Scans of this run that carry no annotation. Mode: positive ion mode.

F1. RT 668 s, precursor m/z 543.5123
{543.5087;999 541.5391;839 541.5030;366 540.5733;580 540.5380;580 540.4069;455 539.5287;446 486.3203;357 373.9437;473 373.1825;464 335.2278;366 312.2946;401 311.2952;945 286.3076;455 284.2938;749 257.2725;384 255.8390;375 216.9458;410 178.9835;419 136.0764;357 135.0020;464 107.0831;392}

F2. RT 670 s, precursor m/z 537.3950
{537.3990;999 535.5174;255 535.4668;309 535.2873;261 534.8502;349 522.5436;275 508.4678;329 494.3542;248 432.2606;255 376.2515;248 347.1939;241 343.1181;302 328.3266;255 312.3055;261 311.2947;248 301.2038;261 296.2570;261 284.2944;503 256.2591;463 235.1295;302 226.9613;282 129.9931;295}

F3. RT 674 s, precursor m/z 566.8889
{564.3868;73 547.8628;48 313.3254;70 312.2982;61 311.2938;131 285.3325;72 285.2952;49 284.2941;57 283.2603;68 278.2211;55 266.2956;59 262.2485;104 241.0277;46 229.0085;50 227.9837;70 227.9523;86 226.9518;999 223.2842;57 188.9781;48 181.1588;59 158.9634;371 95.0820;51}

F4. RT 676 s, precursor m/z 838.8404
{767.4756;137 766.4548;122 685.4340;93 498.9157;285 498.9089;95 435.1850;98 431.9119;139 430.9642;87 430.9148;999 364.9429;91 362.9276;456 351.0924;95 328.9251;89 294.9814;82 294.9370;215 243.9330;91 226.9486;337 197.1162;89 175.1198;85 173.0775;274 160.9755;119 158.9616;148}

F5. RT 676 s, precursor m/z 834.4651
{832.7357;155 832.6087;135 831.5963;172 768.4781;310 767.4762;440 766.7874;133 766.4775;999 657.9807;164 634.8663;144 566.8976;150 498.8992;322 452.2572;135 437.1789;144 431.9156;152 430.9160;912 405.8153;138 362.9239;570 294.9315;262 283.2601;147 226.9485;384 189.1587;135 173.0759;443}

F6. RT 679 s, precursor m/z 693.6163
{693.6108;583 689.5228;301 625.3652;346 538.5931;468 411.4119;327 411.3554;307 408.2269;314 397.3416;474 379.3303;954 343.2544;314 300.1863;288 284.9464;314 283.2702;378 275.1742;359 265.9615;307 226.9511;583 216.9235;410 175.1499;307 161.1370;295 157.1003;307 128.1650;288 115.0869;999}

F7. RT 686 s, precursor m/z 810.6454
{810.6556;628 808.5472;295 792.6369;352 745.4355;377 743.4764;276 612.5666;496 433.4023;270 361.2758;339 356.3535;999 334.9656;308 293.2688;327 275.2344;540 258.2331;270 257.2291;415 233.2269;320 226.9500;942 173.1276;320 167.1402;346 160.1189;339 150.1342;308 147.0983;276 135.0783;295}

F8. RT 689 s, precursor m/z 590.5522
{588.3085;509 554.3627;490 502.4087;500 397.2861;559 338.3379;500 298.3131;869 293.2622;529 292.2719;609 274.2468;839 209.1370;959 203.2026;480 195.1163;619 179.1779;470 173.1321;809 171.1211;480 159.1160;999 154.1229;490 145.1006;709 133.1069;619 131.0840;549 123.1156;669 119.0852;779}

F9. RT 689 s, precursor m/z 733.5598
{731.4843;495 697.5840;388 688.5933;659 674.4445;437 673.4012;514 665.6660;456 665.5631;407 664.5888;446 626.8632;398 623.3573;427 600.5382;446 599.4810;388 579.6185;378 573.5007;378 518.3690;466 488.8857;407 447.3723;417 438.2899;417 409.2965;407 405.3186;446 380.1581;398 226.9499;999}

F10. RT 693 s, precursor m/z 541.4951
{539.5159;353 539.4786;757 515.3437;676 460.1460;394 446.2497;414 313.3009;353 312.2916;626 311.3133;394 311.2861;464 286.3010;414 284.3033;858 283.3002;373 282.7748;504 274.2708;515 268.9600;383 257.2677;414 256.2717;504 253.1798;394 213.0235;717 154.0538;414 135.0027;747 132.9853;999}

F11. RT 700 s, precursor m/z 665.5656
{663.6038;999 663.5552;460 663.4560;333 662.9387;365 662.8362;468 662.5854;674 607.3960;349 487.2378;325 475.4082;341 383.2123;460 382.3761;396 362.9199;523 343.2248;349 283.2723;357 271.2258;523 270.9769;666 263.1986;333 251.1490;349 230.1753;373 226.9525;960 169.0356;389 134.1023;420}

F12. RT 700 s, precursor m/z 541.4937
{541.4974;440 539.4786;999 538.8732;328 538.5870;286 522.9481;342 426.1331;321 397.0006;307 311.3093;545 284.2950;650 271.9141;328 270.9900;300 258.2720;286 257.2692;293 256.2643;496 255.2411;356 247.1899;321 243.0918;370 205.0012;335 199.0926;293 191.1471;377 179.0688;377 135.0057;747}

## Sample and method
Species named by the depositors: Bryozoan and Tunicates
Instrument: maXis
Study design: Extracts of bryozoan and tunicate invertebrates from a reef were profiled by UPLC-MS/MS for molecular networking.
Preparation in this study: Invertebrate extracts analysed by UPLC-MS/MS on a maXis instrument.
Material: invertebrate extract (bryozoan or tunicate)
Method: UPLC-MS/MS, maXis
Title: Moorea Reef Invertebrate Interactions UPLC MS/MS
Accession: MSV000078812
